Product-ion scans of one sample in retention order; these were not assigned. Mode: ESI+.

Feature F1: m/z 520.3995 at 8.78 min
520.3990 0.14 / 408.2732 0.11 / 296.1494 0.22 / 279.1383 0.03 / 278.1387 0.32 / 251.1458 0.14 / 250.1434 1.00 / 237.1107 0.03 / 236.1270 0.03 / 232.1322 0.13 / 209.1186 0.04 / 208.1335 0.05 / 192.1117 0.05 / 191.1064 0.19 / 190.1198 0.06 / 181.1191 0.03 / 163.1113 0.06 / 149.0969 0.08

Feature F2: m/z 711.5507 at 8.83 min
711.5417 0.13 / 573.4933 0.17 / 531.4743 0.14 / 368.3206 0.15 / 368.2041 0.26 / 350.1991 0.16 / 340.1973 0.16 / 308.1461 0.58 / 294.2762 0.15 / 290.1361 0.36 / 277.2751 0.25 / 277.2515 0.11 / 276.2704 1.00 / 259.2576 0.11 / 247.1493 0.14 / 244.1279 0.17 / 238.0782 0.14 / 210.0749 0.13 / 189.0938 0.13 / 185.1392 0.13 / 135.1157 0.20 / 121.0581 0.15

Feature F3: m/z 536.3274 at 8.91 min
497.2738 0.32 / 477.2949 0.09 / 441.2196 0.15 / 408.7911 0.09 / 366.1716 0.25 / 365.1664 0.86 / 318.8018 0.14 / 318.7654 0.09 / 310.1099 0.24 / 309.1531 0.09 / 309.1046 1.00 / 299.3047 0.12 / 282.2792 0.12 / 281.0520 0.10 / 253.1096 0.09 / 253.0396 0.75 / 219.1669 0.13 / 216.1691 0.11 / 180.9924 0.10 / 168.1323 0.09 / 165.1425 0.12 / 148.0885 0.13

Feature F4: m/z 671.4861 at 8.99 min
671.4879 0.17 / 669.3604 0.21 / 668.4684 0.19 / 630.4288 0.19 / 629.3237 0.18 / 583.4001 0.29 / 575.5076 0.23 / 544.3775 0.25 / 543.3687 1.00 / 523.3715 0.17 / 339.1424 0.17 / 309.1345 0.21 / 275.2585 0.16 / 271.0991 0.20 / 263.1231 0.20 / 237.1380 0.16 / 199.0755 0.17 / 184.0806 0.22 / 181.1696 0.19 / 165.1105 0.17 / 165.0923 0.17 / 153.0513 0.16

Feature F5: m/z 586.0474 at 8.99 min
586.0533 0.19 / 583.2797 0.14 / 559.0109 0.11 / 558.0242 1.00 / 495.9957 0.10 / 420.4183 0.12 / 413.9813 0.10 / 393.9743 0.12 / 351.9553 0.10 / 349.9727 0.12 / 331.9575 0.10 / 305.2784 0.10 / 277.1745 0.12 / 268.9368 0.10 / 237.2203 0.11 / 227.9765 0.12 / 208.9632 0.13 / 203.0599 0.10 / 184.8905 0.10 / 173.1320 0.10 / 165.0900 0.11 / 95.0852 0.13

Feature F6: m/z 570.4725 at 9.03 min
570.4711 0.93 / 554.4580 0.18 / 553.4667 0.25 / 552.4643 0.35 / 534.4370 0.11 / 459.1648 0.11 / 395.4136 0.13 / 349.3506 0.14 / 247.1309 0.12 / 239.2390 0.12 / 233.1967 0.12 / 184.0570 0.11 / 177.1687 0.12 / 176.0913 0.45 / 175.1496 0.14 / 158.0830 1.00 / 158.0566 0.14 / 149.0555 0.10 / 144.0922 0.11 / 141.0531 0.31 / 140.0687 0.45 / 114.0616 0.11

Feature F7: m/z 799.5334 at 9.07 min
799.5287 1.00 / 795.5409 0.05 / 683.3610 0.04 / 522.3282 0.08 / 522.2864 0.04 / 521.3114 0.21 / 519.2999 0.13 / 519.2628 0.04 / 502.3029 0.04 / 475.3653 0.04 / 410.1523 0.05 / 399.3203 0.06 / 335.1611 0.08 / 296.0293 0.04 / 291.2771 0.04 / 254.0960 0.04 / 245.2379 0.04 / 227.1440 0.05 / 217.0854 0.05 / 195.0086 0.05 / 171.0942 0.04 / 95.0853 0.04

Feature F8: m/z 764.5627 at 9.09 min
764.5631 1.00 / 706.5496 0.10 / 705.5483 0.07 / 602.5233 0.05 / 578.5079 0.06 / 541.3127 0.08 / 509.3650 0.07 / 502.4226 0.06 / 485.2570 0.06 / 469.3720 0.05 / 435.2338 0.06 / 393.2314 0.06 / 379.2130 0.05 / 372.2649 0.05 / 362.2929 0.05 / 277.1910 0.05 / 277.1569 0.10 / 221.1016 0.06 / 186.1347 0.05 / 183.1003 0.06 / 167.1067 0.06 / 137.1066 0.05

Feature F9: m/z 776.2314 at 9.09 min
431.0957 0.14 / 430.0906 0.23 / 429.0874 0.29 / 374.0856 0.13 / 371.0934 0.30 / 360.0263 0.21 / 357.0637 0.21 / 356.0667 0.32 / 355.0724 1.00 / 341.0206 0.21 / 300.0582 0.21 / 299.0602 0.22 / 298.0858 0.15 / 297.0780 0.31 / 287.0068 0.13 / 285.0113 0.60 / 281.0540 0.53 / 239.1010 0.23 / 225.0465 0.18 / 224.0596 0.13 / 223.0692 0.22 / 184.0732 0.44

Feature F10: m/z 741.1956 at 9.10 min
563.5195 0.15 / 544.5137 0.22 / 429.0922 0.13 / 415.0360 0.11 / 359.0259 0.23 / 355.0681 0.12 / 344.9727 0.12 / 341.0179 0.25 / 324.2920 0.14 / 301.0557 0.17 / 299.0610 0.43 / 286.2733 0.26 / 285.0063 0.15 / 282.0492 0.16 / 281.0486 0.50 / 276.2672 1.00 / 259.2355 0.22 / 239.0937 0.18 / 225.0420 0.18 / 207.0305 0.15 / 167.0546 0.23 / 127.0421 0.13

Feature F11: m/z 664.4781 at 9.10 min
664.4741 1.00 / 553.3483 0.19 / 552.3558 0.46 / 509.3653 0.10 / 492.3375 0.28 / 440.2315 0.24 / 393.2894 0.10 / 387.1275 0.09 / 306.1350 0.14 / 288.1288 0.11 / 287.1805 0.11 / 282.1451 0.10 / 280.1575 0.13 / 278.1361 0.15 / 262.1392 0.16 / 260.1211 0.14 / 234.1503 0.21 / 224.1071 0.11 / 216.1404 0.14 / 207.1233 0.10 / 183.0249 0.11 / 161.0611 0.10

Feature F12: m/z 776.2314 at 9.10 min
445.1148 0.30 / 407.3215 0.21 / 371.0966 0.42 / 361.0207 0.19 / 359.0190 0.34 / 355.0715 1.00 / 343.1595 0.18 / 342.0113 0.21 / 341.0237 0.26 / 305.1446 0.32 / 300.0684 0.23 / 299.0652 0.21 / 297.0813 0.31 / 296.1119 0.17 / 285.0121 0.31 / 283.0367 0.22 / 225.0373 0.18 / 223.0688 0.39 / 221.1213 0.19 / 207.1269 0.21 / 184.0710 0.18 / 109.0954 0.17

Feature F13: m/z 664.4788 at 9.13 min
664.4779 1.00 / 662.4922 0.22 / 622.0402 0.08 / 553.3574 0.11 / 552.3510 0.54 / 510.3551 0.07 / 508.3599 0.07 / 496.2802 0.07 / 492.3285 0.15 / 440.2284 0.16 / 396.2298 0.10 / 380.2084 0.15 / 372.2554 0.07 / 336.2191 0.08 / 324.1443 0.09 / 290.2162 0.06 / 278.1379 0.09 / 262.1415 0.06 / 261.1311 0.07 / 260.1275 0.08 / 234.1503 0.13 / 97.1008 0.08

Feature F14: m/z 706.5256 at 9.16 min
706.5250 1.00 / 703.5040 0.07 / 595.4040 0.16 / 594.3964 0.46 / 483.2830 0.13 / 482.2749 0.28 / 464.2632 0.05 / 441.3086 0.05 / 438.2829 0.05 / 436.2565 0.05 / 418.2617 0.05 / 370.1426 0.06 / 352.1352 0.06 / 325.1418 0.06 / 324.1415 0.09 / 306.1316 0.07 / 270.1249 0.06 / 181.1242 0.05 / 177.0889 0.16 / 161.0978 0.05 / 152.0715 0.04 / 128.0314 0.06

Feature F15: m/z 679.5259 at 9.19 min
679.5189 0.36 / 596.4762 0.15 / 595.4691 0.26 / 567.3913 0.17 / 521.3954 0.36 / 483.3407 0.13 / 466.3352 0.23 / 465.3280 0.79 / 437.3427 0.14 / 410.2744 0.12 / 409.2681 0.42 / 392.2626 0.33 / 391.2580 1.00 / 363.2659 0.18 / 353.2061 0.22 / 336.1981 0.12 / 335.1946 0.51 / 280.1301 0.20 / 279.1332 0.49 / 252.1456 0.12 / 177.0854 0.27 / 109.1021 0.21

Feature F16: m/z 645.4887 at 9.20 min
469.3498 0.07 / 425.3230 0.04 / 406.2231 0.06 / 378.2260 0.13 / 360.2164 0.03 / 337.2339 0.21 / 309.2013 0.17 / 286.1461 0.06 / 265.1761 0.18 / 193.1193 0.39 / 190.1235 0.05 / 178.0865 0.04 / 177.0884 1.00

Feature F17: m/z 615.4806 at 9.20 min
470.3556 0.06 / 469.3494 0.15 / 338.2367 0.03 / 337.2350 0.37 / 309.2041 0.22 / 241.0701 0.06 / 223.0614 0.06 / 209.1476 0.08 / 197.0799 0.03 / 195.0639 0.10 / 193.1188 0.40 / 179.1002 0.04 / 178.0893 0.13 / 177.0878 1.00 / 169.0484 0.04

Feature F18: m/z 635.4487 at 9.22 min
635.4437 1.00 / 633.4262 0.22 / 605.5486 0.03 / 589.2722 0.03 / 525.3272 0.03 / 524.3188 0.03 / 523.3218 0.18 / 521.3035 0.19 / 449.2526 0.06 / 404.3603 0.03 / 351.2690 0.03 / 335.1921 0.03 / 277.2179 0.04 / 269.1324 0.03 / 248.2107 0.03 / 219.1727 0.03 / 179.1750 0.03 / 153.0879 0.04 / 149.1314 0.03 / 117.0863 0.03 / 111.1032 0.05 / 109.1005 0.11

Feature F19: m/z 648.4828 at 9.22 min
648.4823 0.56 / 462.2822 0.24 / 407.2329 0.29 / 406.2194 0.19 / 379.2321 0.29 / 378.2273 0.88 / 337.2417 0.26 / 332.2238 0.30 / 322.1660 0.73 / 309.2076 0.40 / 305.1601 0.21 / 304.1524 0.34 / 287.1484 0.22 / 286.1446 0.95 / 265.1848 0.24 / 258.1537 0.19 / 245.1189 0.33 / 227.1113 0.22 / 226.1154 0.23 / 193.1200 0.34 / 190.1214 0.41 / 177.0906 1.00

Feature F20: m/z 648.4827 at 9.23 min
648.4796 0.36 / 574.4195 0.13 / 519.3699 0.22 / 462.2843 0.18 / 434.2835 0.23 / 406.2231 0.64 / 379.2289 0.22 / 378.2271 0.65 / 350.1615 0.23 / 337.2337 0.27 / 322.1618 0.39 / 304.1494 0.43 / 286.1426 1.00 / 265.1801 0.18 / 245.1183 0.15 / 227.1103 0.14 / 226.1227 0.23 / 221.1083 0.14 / 193.1171 0.14 / 190.1254 0.58 / 188.1098 0.14 / 177.0873 0.80

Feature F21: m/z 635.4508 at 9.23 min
635.4443 1.00 / 633.4266 0.54 / 525.3273 0.06 / 524.3193 0.06 / 523.3247 0.13 / 522.3141 0.07 / 521.3118 0.16 / 411.1875 0.07 / 409.1775 0.07 / 387.3578 0.06 / 372.9647 0.05 / 351.2583 0.06 / 340.2522 0.06 / 339.2916 0.06 / 337.2665 0.07 / 305.1741 0.06 / 295.1980 0.06 / 294.0634 0.05 / 265.2583 0.10 / 255.2176 0.06 / 231.2105 0.07 / 189.1627 0.07

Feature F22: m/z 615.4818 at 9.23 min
469.3415 0.08 / 338.2308 0.07 / 337.2328 0.33 / 309.2031 0.22 / 251.1610 0.06 / 249.1430 0.07 / 241.0711 0.31 / 223.0563 0.24 / 222.0330 0.06 / 213.0775 0.11 / 197.0830 0.25 / 195.0611 0.25 / 194.1180 0.08 / 193.1194 0.54 / 179.1018 0.12 / 179.0774 0.10 / 178.0876 0.09 / 177.0877 1.00 / 169.0833 0.07 / 169.0454 0.11 / 151.0721 0.10 / 123.0808 0.06

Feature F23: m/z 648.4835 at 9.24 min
648.4764 0.31 / 536.3513 0.11 / 519.3643 0.15 / 490.3494 0.12 / 434.2820 0.10 / 406.2216 0.30 / 379.2339 0.15 / 378.2314 0.52 / 360.2188 0.18 / 350.1575 0.18 / 332.2238 0.14 / 332.1421 0.10 / 322.1647 0.20 / 304.1525 0.38 / 287.1460 0.15 / 286.1447 1.00 / 245.1185 0.27 / 227.1231 0.15 / 226.1182 0.10 / 216.1369 0.09 / 190.1213 0.50 / 177.0891 0.21

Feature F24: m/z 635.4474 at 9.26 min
635.4466 1.00 / 633.4340 0.84 / 616.4498 0.07 / 523.3240 0.26 / 522.3067 0.21 / 521.7372 0.07 / 521.3041 0.40 / 521.2596 0.12 / 466.2430 0.07 / 447.2258 0.07 / 409.1870 0.44 / 377.2021 0.07 / 303.2672 0.08 / 293.2751 0.07 / 276.2728 0.08 / 229.1908 0.06 / 216.9896 0.07 / 167.1514 0.07 / 159.1134 0.09 / 139.0364 0.07 / 107.0812 0.09 / 95.0851 0.06

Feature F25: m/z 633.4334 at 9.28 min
633.4327 1.00 / 631.4824 0.05 / 578.3626 0.04 / 523.3113 0.07 / 522.3066 0.10 / 521.3098 0.28 / 503.2878 0.05 / 478.1130 0.05 / 465.2556 0.04 / 409.1897 0.09 / 407.0994 0.05 / 352.2206 0.08 / 243.2327 0.05 / 241.1871 0.04 / 218.0497 0.04 / 189.1603 0.04 / 188.0576 0.07 / 181.0523 0.06 / 169.0510 0.05 / 151.1105 0.04 / 131.0404 0.04 / 123.0740 0.05

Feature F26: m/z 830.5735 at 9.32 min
830.5796 1.00 / 828.5550 0.13 / 774.5850 0.04 / 770.5387 0.21 / 718.4412 0.08 / 658.5109 0.05 / 658.4231 0.06 / 595.9156 0.04 / 595.4269 0.05 / 499.3888 0.04 / 395.1859 0.04 / 360.1800 0.07 / 357.1061 0.05 / 357.0745 0.05 / 335.1702 0.08 / 334.1625 0.25 / 332.1463 0.07 / 295.1281 0.04 / 229.1765 0.04 / 217.1281 0.04 / 208.1343 0.04 / 159.0806 0.05

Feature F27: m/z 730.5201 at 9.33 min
730.5236 0.85 / 728.5145 0.17 / 673.4684 0.13 / 587.5314 0.15 / 558.3763 0.17 / 478.3204 0.15 / 477.3213 0.33 / 417.3280 0.16 / 417.3006 0.18 / 392.2917 0.18 / 391.2848 1.00 / 324.2101 0.12 / 309.3157 0.11 / 295.1347 0.13 / 294.1350 0.69 / 255.0217 0.13 / 239.0950 0.56 / 221.0778 0.15 / 188.1416 0.11 / 179.1031 0.13 / 121.0643 0.11 / 105.0704 0.13

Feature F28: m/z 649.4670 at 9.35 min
649.4690 1.00 / 647.5046 0.10 / 647.4434 0.37 / 590.4377 0.08 / 538.3418 0.08 / 537.3440 0.14 / 477.3056 0.06 / 473.3263 0.05 / 425.2032 0.07 / 350.1626 0.09 / 332.1359 0.06 / 322.1635 0.09 / 304.1525 0.06 / 286.1421 0.14 / 278.1327 0.05 / 252.1601 0.05 / 250.1441 0.06 / 218.2019 0.05 / 213.0707 0.07 / 195.0689 0.07 / 188.1052 0.07 / 121.0992 0.06

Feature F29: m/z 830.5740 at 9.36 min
830.5786 1.00 / 828.5532 0.10 / 772.5617 0.03 / 771.5401 0.09 / 770.5759 0.08 / 770.5501 0.07 / 768.5361 0.03 / 718.4665 0.04 / 712.5339 0.02 / 711.5621 0.04 / 710.5419 0.04 / 659.4290 0.05 / 658.4236 0.05 / 334.1612 0.15 / 332.1465 0.04 / 316.1567 0.03 / 308.2002 0.02 / 288.1735 0.03 / 261.1577 0.04 / 242.1498 0.03 / 219.1771 0.03 / 195.1329 0.03

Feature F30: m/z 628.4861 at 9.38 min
625.0317 0.05 / 337.2287 0.04 / 214.0789 0.10 / 213.0759 1.00 / 211.0572 0.10 / 196.0643 0.03 / 195.0676 0.10 / 193.1196 0.08 / 193.0507 0.09 / 186.0851 0.05 / 185.0821 0.13 / 181.0535 0.05 / 179.0583 0.04 / 177.0860 0.08 / 177.0553 0.11 / 167.0695 0.15 / 151.0769 0.05 / 149.0591 0.08 / 140.0793 0.05 / 139.0737 0.21 / 121.0648 0.11

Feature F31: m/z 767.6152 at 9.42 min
763.9929 0.15 / 631.2275 0.14 / 438.2857 0.20 / 368.2145 0.14 / 319.2195 0.14 / 309.1470 0.14 / 308.1485 1.00 / 307.1321 0.13 / 290.1401 0.21 / 277.2299 0.14 / 270.0987 0.13 / 262.1440 0.14 / 259.2028 0.13 / 255.1580 0.15 / 250.1474 0.13 / 244.1384 0.30 / 208.1376 0.13 / 207.1390 0.14 / 184.1351 0.17 / 182.0705 0.17 / 151.0161 0.16 / 121.1043 0.13

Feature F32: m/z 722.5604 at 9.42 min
361.0654 0.06 / 326.1672 0.07 / 310.1601 0.10 / 309.1495 0.13 / 308.1501 1.00 / 306.1358 0.09 / 291.1419 0.09 / 290.1394 0.19 / 288.1237 0.12 / 280.1525 0.14 / 272.1289 0.09 / 263.1306 0.05 / 262.1470 0.34 / 250.1431 0.17 / 244.1329 0.26 / 235.1553 0.05 / 234.1496 0.14 / 217.1259 0.09 / 216.1404 0.09 / 175.1077 0.07 / 174.1268 0.10 / 169.1053 0.05

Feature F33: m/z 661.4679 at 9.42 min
661.4633 1.00 / 631.2704 0.20 / 572.4570 0.20 / 549.3370 0.20 / 495.2815 0.24 / 477.3242 0.17 / 467.3095 0.20 / 383.1719 0.19 / 381.1098 0.17 / 380.3340 0.18 / 308.1539 0.56 / 297.2050 0.29 / 280.1521 0.30 / 279.1917 0.30 / 262.1472 0.28 / 260.1300 0.38 / 247.1791 0.18 / 235.1577 0.18 / 234.1412 0.23 / 229.1442 0.19 / 216.1406 0.27 / 207.1240 0.22

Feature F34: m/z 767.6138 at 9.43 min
767.6251 0.12 / 765.5282 0.10 / 763.5607 0.10 / 628.4793 0.10 / 553.3632 0.09 / 550.3927 0.08 / 423.3130 0.09 / 411.3771 0.08 / 371.2356 0.12 / 318.1846 0.08 / 309.1495 0.20 / 308.1458 1.00 / 303.0857 0.08 / 294.1291 0.08 / 291.0792 0.08 / 290.1364 0.24 / 280.1552 0.25 / 262.1471 0.25 / 184.0705 0.08 / 183.0994 0.12 / 157.1199 0.25 / 147.0875 0.08

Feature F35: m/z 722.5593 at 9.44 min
326.1563 0.12 / 309.1571 0.40 / 308.1519 1.00 / 307.1407 0.08 / 290.1378 0.50 / 288.1273 0.09 / 280.1543 0.22 / 273.1310 0.10 / 272.1286 0.15 / 265.1030 0.11 / 263.1314 0.13 / 262.1436 0.64 / 251.0935 0.15 / 244.1332 0.38 / 242.1169 0.09 / 234.1444 0.23 / 218.1558 0.11 / 217.1185 0.08 / 216.1409 0.16 / 174.1343 0.08 / 165.0877 0.08 / 133.0637 0.10

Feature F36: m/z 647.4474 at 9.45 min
647.4456 1.00 / 589.4522 0.17 / 588.4286 0.14 / 587.4235 0.21 / 537.3369 0.11 / 536.3251 0.14 / 535.3241 0.28 / 491.3370 0.06 / 475.3024 0.16 / 474.2912 0.11 / 423.1972 0.10 / 391.2843 0.06 / 363.2471 0.07 / 363.1875 0.13 / 305.1674 0.06 / 213.0749 0.27 / 211.0616 0.46 / 198.0481 0.06 / 195.0656 0.06 / 193.0488 0.16 / 149.0551 0.06 / 147.0464 0.06

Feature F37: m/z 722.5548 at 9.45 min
452.3388 0.05 / 326.1551 0.06 / 309.1561 0.20 / 308.1478 1.00 / 307.1340 0.06 / 306.1344 0.07 / 291.1415 0.05 / 290.1428 0.27 / 288.1230 0.06 / 280.1520 0.13 / 272.1285 0.10 / 264.1560 0.05 / 262.1434 0.37 / 260.1282 0.06 / 251.0909 0.17 / 245.1405 0.10 / 244.1350 0.17 / 234.1450 0.16 / 218.1587 0.07 / 217.1185 0.05 / 216.1375 0.11 / 175.0764 0.06

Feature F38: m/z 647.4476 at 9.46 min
647.4445 1.00 / 591.4943 0.09 / 587.4291 0.28 / 536.3210 0.11 / 535.3211 0.24 / 498.0620 0.08 / 476.3097 0.13 / 475.2928 0.15 / 474.2967 0.08 / 431.3242 0.15 / 373.0008 0.10 / 319.1784 0.07 / 295.1358 0.08 / 286.1442 0.08 / 212.0397 0.08 / 211.0580 0.31 / 193.0455 0.07 / 188.1043 0.07 / 183.0750 0.07 / 175.0393 0.13 / 165.0615 0.08 / 159.1128 0.09

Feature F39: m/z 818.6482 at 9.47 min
818.6568 1.00 / 707.5355 0.14 / 706.5071 0.19 / 688.5155 0.09 / 662.5388 0.14 / 548.3973 0.08 / 482.2776 0.09 / 480.3360 0.09 / 464.2625 0.11 / 436.2894 0.08 / 400.2547 0.12 / 389.2066 0.13 / 355.0553 0.08 / 352.1613 0.10 / 352.1374 0.10 / 345.2034 0.08 / 335.2116 0.09 / 299.0581 0.14 / 221.0878 0.08 / 191.1761 0.08 / 184.0706 0.11 / 157.0463 0.08

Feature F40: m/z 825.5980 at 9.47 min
825.5880 1.00 / 765.5484 0.23 / 737.5018 0.23 / 654.4637 0.19 / 511.4429 0.22 / 486.3464 0.24 / 478.3270 0.37 / 477.3177 0.51 / 469.3694 0.21 / 428.5008 0.21 / 407.2081 0.21 / 391.2394 0.19 / 352.1866 0.20 / 332.1506 0.23 / 289.2072 0.21 / 289.1665 0.21 / 282.2078 0.21 / 268.1270 0.21 / 225.0877 0.21 / 216.1332 0.19 / 203.1763 0.19 / 145.1010 0.24

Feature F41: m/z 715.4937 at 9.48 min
634.5442 0.08 / 579.1813 0.06 / 497.2813 0.07 / 346.1943 0.06 / 345.1908 0.16 / 339.2790 0.07 / 337.2742 0.09 / 330.2576 0.07 / 328.2334 0.16 / 327.2342 0.42 / 318.1797 0.06 / 307.2849 0.06 / 282.2799 0.06 / 255.2116 0.11 / 251.2337 0.07 / 214.1493 0.07 / 186.1426 0.07 / 185.1325 0.12 / 180.0702 0.07 / 174.1311 0.15 / 173.1315 1.00 / 131.0789 0.06

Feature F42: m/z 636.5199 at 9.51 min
280.1125 0.11 / 265.1232 0.04 / 264.1224 1.00 / 262.1057 0.48 / 249.0630 0.04 / 239.0984 0.04 / 238.1008 0.05 / 237.1293 0.09 / 236.1312 0.12 / 221.0964 0.04 / 220.0949 0.41 / 218.1148 0.10 / 216.1022 0.11 / 207.0583 0.04 / 193.1375 0.05 / 192.1371 0.25 / 191.1277 0.08 / 190.1221 0.23 / 163.1130 0.07 / 153.0916 0.04 / 150.0882 0.09 / 109.0635 0.04

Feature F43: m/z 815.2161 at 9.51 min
706.5484 0.28 / 706.5134 0.32 / 426.2588 0.23 / 363.1680 0.34 / 359.0251 0.35 / 356.0737 0.26 / 355.0711 1.00 / 346.1716 0.21 / 341.0117 0.22 / 299.0626 0.88 / 285.0071 0.39 / 281.0530 0.62 / 268.0012 0.29 / 239.0945 0.39 / 225.0431 0.40 / 223.0688 0.25 / 222.0808 0.28 / 221.0788 0.36 / 173.0730 0.21 / 167.0526 0.41 / 150.0416 0.42 / 149.0417 0.31

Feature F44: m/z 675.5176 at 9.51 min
675.5195 0.18 / 673.4481 0.09 / 657.5126 0.24 / 616.4944 0.07 / 546.3802 0.16 / 545.3801 1.00 / 517.4170 0.07 / 392.2458 0.07 / 350.1761 0.09 / 349.2041 0.07 / 339.2813 0.07 / 337.1850 0.08 / 317.1878 0.07 / 281.0454 0.08 / 280.1251 0.08 / 275.1294 0.07 / 267.1161 0.07 / 240.1962 0.07 / 213.0805 0.10 / 207.0990 0.07 / 198.0559 0.07 / 97.0705 0.07

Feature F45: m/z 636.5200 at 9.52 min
633.4582 0.03 / 282.1355 0.07 / 265.1235 0.14 / 264.1232 1.00 / 263.1158 0.07 / 262.1081 0.35 / 238.1156 0.04 / 236.1264 0.17 / 225.0768 0.04 / 221.0984 0.06 / 220.1223 0.06 / 220.0968 0.32 / 218.1188 0.20 / 216.0952 0.04 / 208.1373 0.05 / 196.0998 0.03 / 192.1382 0.25 / 191.1264 0.05 / 190.1257 0.17 / 165.1298 0.06 / 163.1132 0.11 / 150.0900 0.09

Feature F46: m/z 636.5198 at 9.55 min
282.1351 0.12 / 265.1288 0.06 / 264.1228 1.00 / 246.1115 0.07 / 237.1326 0.05 / 236.1296 0.15 / 220.0924 0.04 / 218.1201 0.16 / 209.1174 0.03 / 193.1451 0.04 / 192.1372 0.32 / 190.1224 0.21 / 168.1009 0.06 / 165.1259 0.05 / 163.1113 0.10 / 150.0883 0.09 / 107.0497 0.06

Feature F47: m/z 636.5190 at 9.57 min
593.6071 0.05 / 337.2735 0.04 / 310.3121 0.08 / 304.2052 0.04 / 282.1360 0.04 / 265.1313 0.15 / 264.1226 1.00 / 238.1437 0.07 / 237.1272 0.04 / 236.1296 0.25 / 220.0984 0.06 / 218.1183 0.15 / 209.1120 0.06 / 193.1559 0.04 / 192.1396 0.36 / 191.1283 0.04 / 190.1217 0.39 / 173.1353 0.04 / 165.1319 0.04 / 163.1129 0.11 / 156.0711 0.05 / 107.0487 0.07

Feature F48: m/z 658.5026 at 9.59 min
658.5050 1.00 / 656.4823 0.70 / 547.3948 0.11 / 546.3699 0.44 / 545.3539 0.09 / 544.3590 0.27 / 491.4565 0.06 / 489.4176 0.06 / 434.2561 0.12 / 432.2361 0.08 / 388.2664 0.08 / 388.2437 0.05 / 332.1199 0.06 / 331.1617 0.06 / 327.2292 0.06 / 302.1016 0.07 / 266.2396 0.05 / 266.1172 0.06 / 239.1422 0.05 / 179.0704 0.05 / 155.0699 0.07 / 111.1160 0.11

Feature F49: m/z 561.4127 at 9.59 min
561.4149 1.00 / 559.5123 0.32 / 559.3782 0.13 / 545.4811 0.13 / 543.3868 0.13 / 515.3229 0.14 / 451.3006 0.12 / 450.3665 0.13 / 450.2933 0.17 / 449.2863 0.96 / 447.8726 0.15 / 415.1567 0.16 / 375.1597 0.14 / 337.3708 0.17 / 337.1550 0.88 / 320.1599 0.12 / 262.2456 0.14 / 225.0377 0.25 / 219.0107 0.14 / 175.1473 0.13 / 169.0461 0.36 / 109.0632 0.14

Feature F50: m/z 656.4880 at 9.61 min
656.4926 1.00 / 619.6146 0.13 / 547.3864 0.31 / 546.3622 0.16 / 545.3636 0.16 / 544.3643 0.35 / 486.1971 0.11 / 436.3520 0.12 / 434.2476 0.14 / 415.2469 0.11 / 322.1252 0.11 / 265.2549 0.14 / 257.2319 0.11 / 237.0784 0.12 / 224.0862 0.14 / 210.1904 0.11 / 209.0748 0.12 / 191.1806 0.13 / 179.1450 0.15 / 165.0838 0.13 / 163.1536 0.12 / 144.1094 0.11

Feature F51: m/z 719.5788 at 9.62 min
719.5810 1.00 / 717.5848 0.02 / 717.5427 0.03 / 717.5117 0.03 / 573.4872 0.02 / 501.3561 0.02 / 459.3130 0.02 / 411.3750 0.02 / 360.9672 0.02 / 345.1857 0.02 / 327.2241 0.02 / 313.3196 0.03 / 278.1405 0.02 / 274.2064 0.02 / 271.2646 0.02 / 243.1083 0.02 / 200.1076 0.02 / 199.0326 0.02 / 173.0223 0.02 / 161.1289 0.02 / 149.0953 0.02 / 111.1121 0.02

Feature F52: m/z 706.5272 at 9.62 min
706.5265 1.00 / 595.4052 0.15 / 594.4123 0.16 / 594.3863 0.12 / 551.4068 0.24 / 550.4144 0.09 / 548.3962 0.10 / 492.3269 0.08 / 482.2826 0.08 / 448.3455 0.08 / 447.3284 0.08 / 436.2736 0.10 / 380.2135 0.18 / 337.2358 0.31 / 336.2173 0.10 / 334.1988 0.12 / 290.2075 0.10 / 265.1765 0.24 / 193.1213 0.08 / 189.1224 0.14 / 177.0926 0.34 / 147.1201 0.09

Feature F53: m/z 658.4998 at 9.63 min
658.5001 1.00 / 656.4860 0.41 / 656.4005 0.07 / 637.6260 0.06 / 637.4855 0.06 / 602.4328 0.05 / 548.3929 0.10 / 547.3705 0.09 / 546.3807 0.19 / 544.3496 0.10 / 457.3576 0.06 / 425.3319 0.06 / 399.2632 0.06 / 335.2790 0.06 / 283.1101 0.06 / 264.2671 0.05 / 249.1095 0.11 / 225.1595 0.06 / 190.9011 0.07 / 179.0676 0.05 / 163.1468 0.11 / 135.1239 0.06

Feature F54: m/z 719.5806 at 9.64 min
719.5794 1.00 / 716.5450 0.03 / 716.4956 0.02 / 682.6102 0.02 / 659.5067 0.02 / 601.4574 0.02 / 560.3848 0.02 / 548.4380 0.02 / 543.3781 0.02 / 453.2028 0.02 / 395.3275 0.02 / 377.2443 0.02 / 345.1761 0.02 / 309.1334 0.03 / 308.1451 0.02 / 257.2183 0.02 / 191.1362 0.02 / 185.1288 0.02 / 173.1325 0.02 / 167.1091 0.02 / 126.0742 0.02 / 111.0649 0.02

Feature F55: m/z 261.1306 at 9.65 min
261.1293 1.00 / 229.8640 0.11 / 228.8962 0.11 / 216.1303 0.10 / 204.1116 0.09 / 194.0965 0.04 / 185.0902 0.07 / 177.1004 0.11 / 161.1069 0.13 / 160.8626 0.03 / 149.1055 0.10 / 135.0680 0.10

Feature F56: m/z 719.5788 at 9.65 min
719.5830 1.00 / 717.4606 0.06 / 716.4969 0.04 / 674.4321 0.04 / 640.4786 0.04 / 604.5065 0.06 / 495.2239 0.06 / 392.2735 0.05 / 371.2350 0.04 / 369.2616 0.07 / 329.2542 0.08 / 328.2299 0.08 / 306.1285 0.08 / 293.2881 0.04 / 288.1143 0.06 / 275.2606 0.04 / 259.1436 0.04 / 189.0913 0.07 / 175.1353 0.05 / 155.1034 0.06 / 133.0990 0.06 / 109.1032 0.05

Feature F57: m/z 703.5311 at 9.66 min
550.3978 0.07 / 425.3227 0.25 / 411.3143 0.11 / 353.2632 0.14 / 342.0163 0.07 / 338.2307 0.17 / 337.2363 0.70 / 334.1417 0.09 / 311.2360 0.07 / 307.2223 0.08 / 295.2729 0.08 / 290.2116 0.08 / 265.1771 1.00 / 265.1307 0.16 / 243.1026 0.07 / 210.1810 0.07 / 193.1202 0.29 / 178.0886 0.13 / 177.0880 0.95 / 166.1105 0.08 / 161.0960 0.09 / 159.1155 0.10

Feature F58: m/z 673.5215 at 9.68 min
670.5108 0.04 / 498.3851 0.04 / 497.3799 0.08 / 425.3278 0.07 / 409.2890 0.03 / 353.2645 0.03 / 338.2375 0.08 / 337.2354 0.51 / 266.1783 0.03 / 265.1751 0.25 / 193.1191 0.29 / 178.0875 0.08 / 177.0883 1.00

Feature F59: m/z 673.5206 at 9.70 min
670.4921 0.07 / 576.5186 0.04 / 573.5031 0.04 / 558.3771 0.04 / 498.3813 0.06 / 497.3722 0.19 / 426.3288 0.04 / 409.2925 0.05 / 353.2576 0.06 / 338.2328 0.12 / 337.2350 0.34 / 281.2054 0.05 / 265.1733 0.25 / 209.1535 0.04 / 201.1638 0.04 / 194.1277 0.13 / 193.1191 0.17 / 186.9447 0.03 / 178.0923 0.10 / 177.0886 1.00 / 135.0436 0.04 / 101.0688 0.05

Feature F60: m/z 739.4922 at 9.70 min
739.4948 1.00 / 737.5735 0.05 / 736.4768 0.06 / 701.4484 0.14 / 658.5190 0.05 / 601.5131 0.04 / 599.5300 0.05 / 599.5060 0.05 / 511.2537 0.08 / 423.1200 0.05 / 379.1904 0.05 / 376.9977 0.05 / 365.2698 0.04 / 309.1493 0.05 / 306.2805 0.05 / 279.1355 0.05 / 239.0939 0.06 / 236.1374 0.05 / 234.1156 0.06 / 209.1893 0.06 / 207.0729 0.06 / 121.1015 0.05

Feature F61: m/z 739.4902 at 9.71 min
739.4897 1.00 / 737.5479 0.08 / 736.6073 0.08 / 736.4722 0.07 / 702.4333 0.12 / 701.4284 0.08 / 679.4522 0.09 / 624.3945 0.12 / 623.3828 0.18 / 575.4403 0.17 / 568.3322 0.19 / 567.3431 0.07 / 511.2621 0.10 / 424.3290 0.07 / 364.1785 0.07 / 298.1494 0.07 / 270.1738 0.08 / 267.1748 0.09 / 251.1389 0.08 / 243.1389 0.08 / 139.0797 0.08 / 138.1377 0.07

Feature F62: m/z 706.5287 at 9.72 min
706.5242 1.00 / 594.3967 0.30 / 550.4082 0.16 / 549.4062 0.14 / 548.3992 0.16 / 482.2765 0.08 / 474.2860 0.08 / 390.2630 0.08 / 385.2392 0.07 / 376.2685 0.10 / 376.2494 0.09 / 372.1812 0.08 / 288.1235 0.16 / 262.1427 0.16 / 251.1885 0.09 / 241.1658 0.09 / 195.1472 0.07 / 184.0915 0.16 / 177.0892 0.11 / 160.0683 0.08 / 121.0998 0.08 / 120.9648 0.09

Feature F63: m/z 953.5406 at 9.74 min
767.3493 0.14 / 732.4394 0.09 / 731.4705 0.09 / 731.4058 0.60 / 711.2834 0.11 / 677.3556 0.09 / 676.3583 0.23 / 675.3447 0.70 / 675.3007 0.10 / 620.3116 0.16 / 620.2786 0.21 / 619.2844 0.57 / 565.2361 0.18 / 564.2405 0.50 / 563.2241 1.00 / 472.2445 0.10 / 365.1878 0.09 / 267.1234 0.12 / 205.1200 0.17 / 163.1088 0.11 / 149.0584 0.24 / 103.0486 0.10

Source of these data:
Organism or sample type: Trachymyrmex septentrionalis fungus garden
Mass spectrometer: maXis
Sample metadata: method: reverse phase C18, ESI positive, maXis Q-TOF; extract: dichloromethane-methanol 2:1; material: fungus garden; latitude and longitude as deposited: 30.48 N, 84.38 W
Study: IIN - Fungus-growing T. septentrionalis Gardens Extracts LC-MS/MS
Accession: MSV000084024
